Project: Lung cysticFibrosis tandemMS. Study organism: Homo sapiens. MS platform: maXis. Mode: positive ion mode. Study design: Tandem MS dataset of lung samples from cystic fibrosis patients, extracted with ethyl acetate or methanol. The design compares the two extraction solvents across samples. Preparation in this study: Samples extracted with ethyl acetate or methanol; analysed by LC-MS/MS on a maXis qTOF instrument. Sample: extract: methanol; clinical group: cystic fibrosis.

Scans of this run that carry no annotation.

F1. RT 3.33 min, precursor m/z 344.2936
'111.8808','12'
'160.9930','13'
'167.0826','11'
'181.1559','11'
'183.1729','20'
'273.1409','11'
'281.7232','11'
'285.2058','100'
'286.2069','11'
'342.2556','18'

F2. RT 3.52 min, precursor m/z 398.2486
'164.1205','66'
'167.0825','67'
'174.0892','73'
'210.1351','79'
'242.0763','70'
'279.1750','80'
'280.1743','100'
'336.7050','73'
'351.8798','69'
'381.2047','66'

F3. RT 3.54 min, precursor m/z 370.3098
'144.1039','19'
'169.0997','13'
'268.2607','14'
'272.1227','14'
'285.0490','14'
'309.2053','15'
'311.2212','59'
'312.2228','15'
'367.3930','14'
'368.2780','100'

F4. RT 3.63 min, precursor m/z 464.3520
'125.0001','14'
'184.0723','100'
'236.9530','8'
'269.0040','9'
'284.1527','8'
'294.2138','9'
'319.2254','8'
'366.3068','9'
'403.2129','12'
'461.1703','8'

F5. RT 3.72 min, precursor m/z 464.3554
'104.1077','24'
'184.0730','100'
'282.2711','13'
'285.0370','13'
'301.7380','17'
'421.2021','16'
'422.1991','12'
'449.1840','14'
'450.2920','25'
'462.3844','14'

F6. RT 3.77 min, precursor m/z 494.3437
'104.1064','6'
'124.9994','4'
'152.1515','3'
'184.0738','100'
'185.0793','4'
'246.2513','3'
'392.0576','3'
'476.3099','3'
'491.2903','5'
'492.3060','12'

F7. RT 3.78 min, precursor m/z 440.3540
'135.1135','28'
'140.0676','45'
'151.1104','25'
'156.0759','27'
'257.0792','26'
'326.8991','30'
'343.0428','35'
'360.7007','33'
'437.1947','50'
'438.1930','100'

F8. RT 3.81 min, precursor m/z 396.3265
'119.0501','40'
'133.1022','50'
'199.0941','43'
'212.8748','42'
'297.1840','72'
'306.3553','46'
'339.1908','61'
'343.0612','53'
'371.0435','44'
'394.2989','100'

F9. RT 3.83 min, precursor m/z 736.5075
'145.0006','9'
'254.7620','7'
'322.2697','10'
'347.8569','7'
'437.1934','100'
'437.5302','6'
'438.1973','44'
'439.2008','10'
'441.2960','9'
'455.3142','8'

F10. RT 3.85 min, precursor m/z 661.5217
'282.2725','25'
'300.2857','10'
'315.1779','20'
'327.1719','10'
'344.1977','10'
'362.2109','100'
'363.2105','33'
'364.2065','85'
'365.2177','14'
'517.8122','9'

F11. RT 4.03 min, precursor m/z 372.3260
'218.8639','35'
'250.9879','35'
'279.2309','37'
'296.2169','35'
'313.2340','38'
'314.2439','35'
'329.1510','35'
'354.2961','48'
'370.2926','100'
'370.3512','40'

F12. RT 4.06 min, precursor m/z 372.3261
'95.0829','28'
'144.0990','32'
'257.2259','44'
'284.1158','34'
'296.2204','31'
'313.2370','100'
'354.2975','44'
'356.1809','32'
'370.2922','59'
'370.3924','37'

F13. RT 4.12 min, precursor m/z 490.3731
'104.1086','50'
'125.0030','16'
'166.0682','16'
'184.0721','100'
'270.0752','16'
'273.0948','15'
'311.2180','14'
'427.7809','15'
'434.3360','17'
'468.5650','16'

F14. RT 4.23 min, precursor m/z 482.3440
'104.1100','21'
'124.9974','29'
'184.0724','79'
'221.0058','19'
'300.1985','21'
'311.2706','18'
'313.8487','20'
'415.3268','20'
'464.3113','54'
'480.3430','100'

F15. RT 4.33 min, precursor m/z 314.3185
'107.0849','7'
'198.1883','8'
'198.2248','7'
'226.0503','7'
'268.2669','11'
'270.9128','7'
'281.1790','8'
'296.2943','100'
'297.2970','20'
'312.3207','8'

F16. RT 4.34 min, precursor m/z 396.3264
'217.2040','86'
'236.2154','100'
'240.1115','83'
'240.8457','82'
'259.1181','71'
'329.1219','78'
'337.2331','91'
'353.3813','73'
'363.0961','94'
'382.2865','72'

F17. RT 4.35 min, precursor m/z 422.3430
'95.0459','100'
'117.0785','71'
'144.0985','54'
'157.0990','65'
'157.1438','67'
'258.8907','54'
'264.0313','61'
'304.0438','65'
'354.7365','56'
'358.9004','55'

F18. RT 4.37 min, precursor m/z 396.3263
'105.0708','29'
'138.1015','29'
'144.1020','31'
'147.1069','28'
'185.9672','28'
'206.8429','28'
'320.3640','27'
'337.2358','100'
'347.3490','27'
'394.2943','32'

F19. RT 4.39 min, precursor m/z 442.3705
'144.0995','91'
'162.1157','58'
'234.1440','63'
'245.2253','91'
'340.8136','64'
'383.2810','100'
'385.2408','74'
'385.3348','59'
'440.2814','59'
'440.3472','76'

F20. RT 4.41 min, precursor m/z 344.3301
'223.0067','6'
'240.2380','6'
'254.1654','7'
'261.8635','7'
'274.8532','7'
'282.2790','48'
'300.2893','100'
'301.2923','35'
'302.2966','7'
'326.2991','7'

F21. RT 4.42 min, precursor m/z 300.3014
'184.0717','5'
'211.0962','5'
'240.2719','5'
'244.0023','5'
'252.2658','10'
'253.2718','7'
'280.2632','6'
'282.2783','100'
'283.2822','18'
'284.2923','18'

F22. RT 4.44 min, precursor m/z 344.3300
'252.2667','7'
'270.2792','13'
'278.2797','5'
'282.2770','37'
'283.2803','12'
'284.2817','4'
'293.1533','4'
'300.2877','100'
'301.2928','23'
'326.2999','10'

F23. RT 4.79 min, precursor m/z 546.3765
'104.1064','12'
'137.1353','8'
'184.0742','100'
'321.9042','8'
'466.0538','9'
'475.7285','9'
'507.9862','9'
'518.9996','9'
'543.3637','12'
'544.3318','30'

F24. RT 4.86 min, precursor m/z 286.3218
'105.0849','3'
'149.1285','3'
'193.8765','3'
'222.0925','3'
'243.2259','3'
'266.2836','4'
'268.2995','100'
'269.3008','14'
'270.2974','7'
'284.2927','5'

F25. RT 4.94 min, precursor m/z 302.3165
'153.1962','10'
'171.0089','11'
'211.2118','14'
'237.9891','10'
'252.2662','16'
'261.1589','9'
'264.2689','14'
'282.2783','100'
'283.2837','22'
'300.2847','11'

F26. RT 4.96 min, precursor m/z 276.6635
'129.0683','32'
'136.9931','32'
'161.9789','33'
'184.0716','56'
'185.0728','50'
'235.1277','36'
'240.1045','38'
'251.1076','32'
'260.9211','34'
'268.1497','100'

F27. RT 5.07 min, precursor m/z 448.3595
'108.0465','52'
'144.1037','52'
'177.1219','49'
'242.8384','55'
'311.9240','52'
'366.2574','59'
'389.2853','51'
'398.1594','48'
'400.1184','51'
'446.3220','100'

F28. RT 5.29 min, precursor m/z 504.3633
'104.1072','14'
'124.9962','12'
'171.7957','11'
'210.9692','13'
'432.4932','12'
'445.2686','100'
'446.2723','26'
'471.8138','12'
'501.3413','46'
'502.3236','14'

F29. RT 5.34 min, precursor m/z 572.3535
'121.9855','11'
'423.2275','12'
'445.2685','39'
'465.8350','11'
'501.3477','10'
'504.3394','100'
'505.3422','32'
'523.8151','11'
'569.3307','10'
'570.3566','18'

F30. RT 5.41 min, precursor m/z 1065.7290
'104.1066','13'
'445.2696','28'
'485.2662','40'
'486.2676','11'
'504.3370','34'
'505.3489','9'
'544.3334','100'
'545.3356','42'
'616.2480','8'
'833.4210','9'

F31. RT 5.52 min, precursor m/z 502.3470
'104.1065','41'
'113.0158','13'
'146.9791','29'
'443.2533','100'
'444.0884','13'
'444.2484','48'
'445.2677','19'
'499.8221','18'
'500.3238','29'
'500.8236','20'

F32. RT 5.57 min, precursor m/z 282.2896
'107.0850','56'
'118.9199','75'
'166.0647','71'
'179.1808','58'
'245.2240','70'
'248.2378','62'
'260.1524','71'
'261.1560','78'
'262.1535','65'
'265.2550','100'

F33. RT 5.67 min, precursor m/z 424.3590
'162.1261','16'
'165.1648','17'
'245.7524','17'
'282.1613','17'
'363.2498','100'
'364.2580','29'
'365.2714','41'
'414.2176','18'
'422.3242','27'
'422.8397','16'

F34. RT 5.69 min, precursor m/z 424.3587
'104.1044','16'
'137.1306','15'
'236.8368','17'
'363.2476','100'
'364.8881','19'
'365.2662','31'
'366.2768','14'
'389.2776','14'
'393.6704','16'
'413.1974','16'

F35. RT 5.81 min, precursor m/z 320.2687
'104.1084','93'
'156.9919','91'
'166.8332','89'
'192.9636','100'
'233.0645','81'
'240.0038','75'
'251.9502','77'
'279.1479','75'
'311.0111','77'
'318.1706','88'

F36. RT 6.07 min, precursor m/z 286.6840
'104.1105','100'
'113.0538','44'
'118.9285','48'
'158.0455','62'
'162.9476','78'
'166.9359','45'
'184.0744','47'
'192.9535','42'
'268.3013','54'
'276.7663','48'

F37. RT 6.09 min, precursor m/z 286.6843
'113.0032','54'
'153.0560','44'
'184.0738','100'
'185.0811','50'
'190.9625','41'
'198.9701','49'
'217.1281','41'
'256.2187','44'
'267.1572','51'
'284.2970','82'

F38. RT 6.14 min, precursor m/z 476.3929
'140.0795','60'
'144.1015','64'
'173.1230','61'
'328.9421','69'
'333.9876','60'
'347.2304','63'
'413.1208','64'
'417.3003','64'
'436.5161','66'
'473.2628','100'

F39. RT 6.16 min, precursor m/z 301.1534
'135.8406','62'
'138.8552','68'
'149.0970','61'
'158.8770','69'
'226.0771','64'
'274.1116','64'
'282.2776','68'
'283.2458','100'
'284.6995','62'
'291.1679','69'

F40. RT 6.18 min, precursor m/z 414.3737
'145.1037','71'
'187.1329','51'
'190.8909','54'
'244.7394','55'
'265.1544','83'
'309.2243','56'
'339.2836','51'
'343.2076','100'
'343.8723','58'
'356.2845','65'

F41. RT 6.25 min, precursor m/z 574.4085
'104.1061','47'
'123.0667','45'
'166.0632','37'
'184.0717','100'
'185.0784','45'
'189.0401','38'
'289.2495','36'
'294.1355','41'
'301.1441','54'
'572.3683','68'

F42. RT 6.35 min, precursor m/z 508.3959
'104.1059','33'
'165.0905','23'
'177.0958','17'
'205.1252','19'
'247.0575','20'
'339.2859','100'
'429.3677','66'
'442.1829','18'
'475.2762','20'
'506.3652','34'

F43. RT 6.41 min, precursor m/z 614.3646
'104.1046','19'
'163.0212','12'
'183.9892','12'
'341.3018','25'
'387.9518','12'
'487.2767','64'
'488.2760','21'
'546.3521','100'
'547.3564','47'
'573.2675','11'

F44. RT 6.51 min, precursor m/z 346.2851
'116.0562','5'
'211.9934','4'
'214.1598','4'
'221.2272','4'
'233.8245','4'
'240.1087','4'
'240.2679','10'
'299.6780','4'
'327.2346','14'
'344.2617','100'

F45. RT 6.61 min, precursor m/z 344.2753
'95.0830','26'
'240.2677','100'
'241.2693','28'
'255.2201','41'
'256.2191','32'
'297.9148','30'
'327.2322','63'
'342.2133','32'
'342.2650','31'
'342.3455','51'

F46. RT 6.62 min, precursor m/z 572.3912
'104.1061','55'
'146.9815','42'
'149.0924','20'
'367.3278','36'
'368.3255','22'
'375.9078','20'
'477.8316','21'
'513.2946','100'
'548.7573','24'
'569.3577','23'

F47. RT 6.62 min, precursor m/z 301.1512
'98.9827','78'
'214.0728','76'
'240.1020','91'
'258.9747','79'
'261.1628','85'
'267.1322','75'
'282.2758','100'
'285.2451','75'
'299.0237','80'
'299.1798','75'

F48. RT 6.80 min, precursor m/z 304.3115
'155.0587','67'
'176.0804','72'
'177.0374','70'
'181.0249','77'
'198.0879','65'
'272.1688','61'
'275.0373','100'
'283.1143','65'
'291.1679','68'
'292.6907','61'

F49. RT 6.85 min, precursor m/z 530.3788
'133.0841','43'
'324.9493','43'
'359.2178','42'
'428.3502','40'
'471.2819','83'
'473.2964','100'
'474.2980','88'
'489.4077','53'
'527.8803','40'
'528.3554','45'

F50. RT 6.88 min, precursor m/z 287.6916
'97.0995','100'
'104.1059','54'
'118.9222','54'
'124.9967','54'
'183.9652','55'
'184.0755','70'
'192.9583','66'
'220.9442','53'
'253.1552','59'
'285.2743','78'

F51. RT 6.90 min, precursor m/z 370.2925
'135.1184','75'
'211.1227','63'
'266.2857','100'
'287.6831','95'
'288.1884','65'
'294.8289','71'
'324.2697','96'
'338.6506','64'
'350.3334','81'
'368.7637','96'

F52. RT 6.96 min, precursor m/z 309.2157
'104.1055','53'
'112.9915','65'
'160.9740','60'
'180.9661','69'
'240.0385','56'
'287.6847','100'
'288.1801','97'
'288.6929','70'
'295.6800','61'
'296.6834','89'

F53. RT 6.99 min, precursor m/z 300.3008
'149.1457','32'
'160.1158','34'
'173.0575','36'
'207.1378','38'
'208.9628','32'
'210.0802','47'
'235.9497','38'
'268.2997','39'
'282.2775','100'
'283.2689','33'

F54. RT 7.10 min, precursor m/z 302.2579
'104.1065','59'
'168.0538','61'
'177.1646','73'
'201.8692','62'
'281.1997','61'
'283.2658','79'
'285.0594','62'
'299.7445','67'
'300.1579','67'
'300.2830','100'

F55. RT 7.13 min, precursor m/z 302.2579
'117.1392','47'
'150.0487','51'
'173.1285','45'
'218.1146','47'
'251.1223','45'
'268.8187','45'
'275.1674','47'
'282.2779','100'
'289.1384','45'
'294.8872','45'

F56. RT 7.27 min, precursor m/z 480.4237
'144.1034','100'
'186.0161','27'
'213.0085','27'
'300.6847','32'
'301.6968','31'
'383.1589','28'
'477.3355','30'
'477.7675','40'
'477.8442','39'
'478.2791','38'

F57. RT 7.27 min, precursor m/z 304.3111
'104.1044','15'
'168.0819','21'
'184.9459','16'
'192.9167','15'
'213.9969','17'
'227.8806','16'
'286.1148','16'
'302.1371','16'
'302.2453','100'
'302.6772','33'

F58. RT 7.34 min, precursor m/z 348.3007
'151.1009','75'
'163.0749','78'
'184.0786','100'
'228.8804','83'
'237.1465','83'
'260.1125','75'
'267.8702','78'
'304.2597','93'
'306.2827','80'
'309.0080','87'

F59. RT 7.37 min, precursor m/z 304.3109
'152.8937','62'
'202.0811','82'
'215.1364','64'
'248.0750','71'
'253.2690','63'
'275.0377','100'
'276.1977','72'
'288.1072','71'
'302.2445','96'
'302.2950','83'

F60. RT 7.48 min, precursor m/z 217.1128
'107.0822','53'
'126.9684','71'
'169.9521','100'
'209.1386','65'
'215.1307','67'

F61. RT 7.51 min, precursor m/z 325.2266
'109.1040','87'
'119.0873','87'
'132.1037','100'
'197.1525','90'
'208.8626','73'
'218.2116','84'
'263.0730','74'
'293.1577','91'
'309.2845','73'
'310.2615','76'

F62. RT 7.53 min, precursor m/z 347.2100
'105.0730','81'
'125.0590','72'
'172.8589','65'
'179.9693','63'
'247.2424','64'
'287.2435','64'
'313.9905','67'
'327.2991','72'
'341.1741','100'
'345.6942','72'

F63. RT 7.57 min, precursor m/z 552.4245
'183.9264','12'
'184.0728','100'
'185.0767','19'
'294.9313','9'
'313.3174','10'
'339.8560','11'
'532.9846','11'
'534.4167','11'
'543.1834','11'
'550.4234','12'

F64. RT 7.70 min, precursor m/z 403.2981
'119.0567','70'
'168.0692','64'
'205.0502','69'
'257.0795','63'
'257.2646','62'
'262.0974','69'
'348.2102','70'
'360.8032','64'
'383.1358','83'
'401.2829','100'

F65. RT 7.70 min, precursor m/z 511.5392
'104.1093','9'
'168.0176','8'
'256.2627','100'
'257.2656','12'
'258.2686','10'
'313.6907','8'
'343.8692','8'
'375.8421','8'
'426.1743','8'
'508.3006','9'

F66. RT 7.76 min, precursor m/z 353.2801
'210.0813','75'
'266.2576','70'
'268.3082','73'
'321.3153','100'
'331.2449','69'
'337.3157','88'
'338.3348','70'
'347.4313','63'
'350.2516','64'
'351.1607','80'

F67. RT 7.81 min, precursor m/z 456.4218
'129.0505','61'
'259.8718','51'
'271.1983','50'
'280.8227','51'
'291.0798','50'
'331.2121','74'
'370.2971','50'
'415.2320','100'
'416.2361','76'
'454.3393','53'

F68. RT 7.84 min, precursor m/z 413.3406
'149.9950','77'
'162.9403','78'
'201.1252','74'
'210.1122','71'
'239.2343','68'
'275.0386','100'
'289.2498','70'
'313.2048','74'
'365.2611','91'
'397.0334','74'

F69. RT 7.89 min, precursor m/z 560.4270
'104.1044','36'
'141.0043','25'
'157.0820','25'
'240.0999','24'
'298.1966','25'
'306.0845','26'
'308.1408','64'
'438.2850','26'
'473.7094','24'
'501.3285','100'

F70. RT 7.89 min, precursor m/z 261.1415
'183.0410','79'
'187.0653','69'
'190.1390','59'
'191.0921','97'
'192.9502','77'
'200.2135','100'
'204.0176','79'
'210.7905','74'
'214.0759','66'
'259.1029','87'

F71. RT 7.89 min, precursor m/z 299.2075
'140.1151','63'
'209.0841','63'
'220.2134','83'
'238.2231','60'
'255.2362','68'
'265.1843','67'
'282.0846','61'
'282.2847','78'
'283.2800','100'
'296.7144','66'

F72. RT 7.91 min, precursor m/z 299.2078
'137.1403','47'
'197.1095','43'
'212.1417','54'
'220.2113','81'
'238.2247','100'
'239.2310','43'
'282.2773','81'
'297.0934','43'
'297.1485','47'
'297.2038','50'

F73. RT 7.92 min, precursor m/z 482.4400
'104.1087','61'
'129.0778','60'
'166.0611','69'
'256.1557','61'
'283.0981','55'
'283.1718','56'
'308.1387','65'
'355.2660','66'
'422.1350','57'
'480.3997','100'

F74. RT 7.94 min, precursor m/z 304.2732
'131.0927','46'
'150.0292','48'
'158.9777','100'
'175.1447','45'
'189.1253','46'
'205.1045','53'
'223.1708','51'
'238.1280','49'
'245.7557','47'
'261.1565','46'

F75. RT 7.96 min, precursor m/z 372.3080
'116.0521','53'
'268.2967','100'
'269.3026','44'
'293.1778','55'
'304.2587','86'
'326.2833','61'
'350.2601','59'
'350.7563','45'
'355.2710','45'
'370.2682','49'

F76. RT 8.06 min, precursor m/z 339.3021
'95.0848','66'
'125.0944','67'
'135.1224','65'
'149.1287','70'
'163.1458','67'
'177.1644','86'
'265.2510','100'
'282.2837','76'
'299.1863','67'
'320.9055','95'

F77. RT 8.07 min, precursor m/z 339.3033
'95.0810','49'
'121.1016','44'
'138.1320','42'
'141.1624','42'
'153.1299','42'
'183.0946','50'
'207.1351','47'
'265.2516','100'
'319.2933','46'
'337.2642','45'

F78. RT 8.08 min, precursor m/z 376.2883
'112.0266','86'
'131.0008','38'
'223.0473','38'
'265.2513','40'
'321.2090','84'
'322.2124','39'
'339.2921','56'
'340.2976','39'
'373.3007','33'
'374.2948','100'

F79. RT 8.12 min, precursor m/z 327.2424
'145.1040','40'
'153.9683','43'
'161.1852','42'
'175.8880','39'
'179.1163','44'
'193.0939','51'
'216.1855','37'
'288.2493','50'
'311.2309','37'
'325.2678','100'

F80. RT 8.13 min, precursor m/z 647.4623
'325.1755','3'
'327.2154','3'
'343.1944','100'
'344.1964','19'
'345.2082','4'
'347.1852','2'
'361.2072','21'
'362.2100','6'
'363.2129','2'
'363.2852','5'

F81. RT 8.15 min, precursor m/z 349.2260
'121.0983','50'
'221.1779','25'
'222.1495','25'
'288.2404','100'
'290.1913','27'
'305.2443','26'
'306.2506','92'
'313.2708','45'
'347.1897','25'
'347.2804','34'

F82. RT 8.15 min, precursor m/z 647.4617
'328.2254','2'
'343.1945','100'
'344.1973','23'
'345.2005','6'
'346.2271','2'
'347.1946','2'
'349.2060','2'
'361.2032','22'
'362.2082','5'
'367.2768','2'

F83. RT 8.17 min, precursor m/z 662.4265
'166.0088','8'
'304.2590','27'
'340.1467','9'
'358.1594','100'
'359.1664','54'
'360.1737','12'
'361.1675','24'
'379.2806','72'
'380.2834','13'
'381.2959','11'

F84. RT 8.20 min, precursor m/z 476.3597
'112.9926','7'
'167.0904','8'
'287.2668','8'
'294.1014','7'
'305.2444','16'
'343.0541','7'
'343.1939','21'
'361.2058','9'
'439.2969','7'
'474.2965','100'

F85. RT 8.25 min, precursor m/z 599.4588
'135.0720','3'
'319.1945','95'
'320.1964','24'
'329.9016','3'
'337.2045','100'
'338.2084','19'
'339.2175','4'
'340.2068','5'
'355.2150','8'
'596.4005','5'

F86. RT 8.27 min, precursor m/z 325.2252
'125.0966','46'
'129.0933','42'
'179.1480','57'
'228.8048','49'
'245.2284','100'
'246.2316','63'
'263.2390','76'
'264.2330','57'
'287.1892','44'
'323.2046','44'

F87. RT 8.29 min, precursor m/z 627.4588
'304.2144','12'
'321.2195','14'
'325.2101','67'
'326.2151','13'
'343.1915','18'
'349.2110','100'
'350.2133','19'
'350.2999','11'
'361.2010','15'
'624.3602','11'

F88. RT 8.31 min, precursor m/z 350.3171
'171.0145','88'
'195.0699','86'
'195.1699','89'
'247.9905','100'
'263.0695','88'
'266.0887','97'
'280.1230','85'
'308.7771','85'
'333.7115','88'
'342.0307','88'

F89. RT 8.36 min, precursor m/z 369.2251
'109.1038','50'
'175.1472','50'
'193.0854','47'
'203.1204','57'
'238.1154','53'
'251.0979','82'
'268.3046','48'
'302.1256','54'
'326.2808','71'
'367.3257','100'

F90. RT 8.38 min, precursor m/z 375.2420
'195.1393','12'
'262.1795','14'
'268.3037','14'
'277.0912','13'
'318.2313','15'
'319.1915','16'
'327.0074','18'
'349.2616','14'
'372.2919','100'
'373.2930','80'

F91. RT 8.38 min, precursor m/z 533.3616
'136.0762','51'
'178.0288','34'
'256.2636','52'
'275.0387','49'
'277.0431','54'
'324.2705','100'
'325.2778','58'
'430.3270','39'
'516.3112','55'
'531.3897','34'

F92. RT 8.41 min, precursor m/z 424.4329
'184.2135','11'
'218.0027','11'
'252.2674','10'
'264.2695','17'
'282.2779','100'
'283.2772','33'
'376.3953','26'
'377.3980','12'
'406.4014','40'
'407.4027','12'

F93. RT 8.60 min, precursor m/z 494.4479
'191.0203','10'
'336.2790','100'
'336.7786','36'
'337.2786','15'
'337.7796','21'
'338.7748','14'
'345.2709','12'
'345.7716','11'
'346.2131','12'
'373.2738','14'

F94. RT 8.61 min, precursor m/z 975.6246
'339.2880','35'
'345.2092','11'
'351.2270','7'
'357.1995','9'
'360.1750','12'
'387.2267','10'
'659.2856','100'
'660.2877','19'
'669.4938','11'
'671.5210','7'

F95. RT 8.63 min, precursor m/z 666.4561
'146.9826','11'
'339.2873','28'
'351.2283','27'
'352.2270','12'
'358.1681','13'
'360.1736','100'
'361.1814','20'
'363.1756','9'
'486.4263','20'
'487.4327','10'

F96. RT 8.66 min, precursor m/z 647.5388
'131.0059','6'
'184.0723','100'
'185.0688','6'
'297.1184','7'
'330.9766','6'
'333.1441','7'
'334.7661','7'
'335.2510','15'
'337.2712','57'
'473.3710','8'

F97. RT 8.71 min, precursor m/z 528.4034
'141.0939','16'
'298.2519','30'
'372.7590','16'
'411.3393','60'
'412.3413','39'
'439.3359','100'
'440.3380','38'
'518.3204','15'
'525.2871','47'
'526.2870','23'

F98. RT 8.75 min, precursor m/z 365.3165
'142.0692','66'
'158.9625','100'
'165.0881','54'
'207.2153','57'
'250.0877','70'
'297.0225','58'
'308.1830','57'
'355.6821','76'
'361.1548','55'
'363.1648','60'

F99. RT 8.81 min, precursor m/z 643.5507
'184.0722','13'
'237.0573','7'
'301.2122','83'
'302.2118','26'
'365.3014','100'
'366.3070','22'
'387.2819','15'
'437.3559','13'
'465.3537','7'
'640.5760','7'

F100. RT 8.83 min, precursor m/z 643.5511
'147.0780','3'
'263.3274','3'
'301.2098','100'
'302.2138','23'
'365.3028','79'
'366.3051','18'
'367.2985','4'
'387.2850','17'
'640.4070','4'
'641.4326','3'
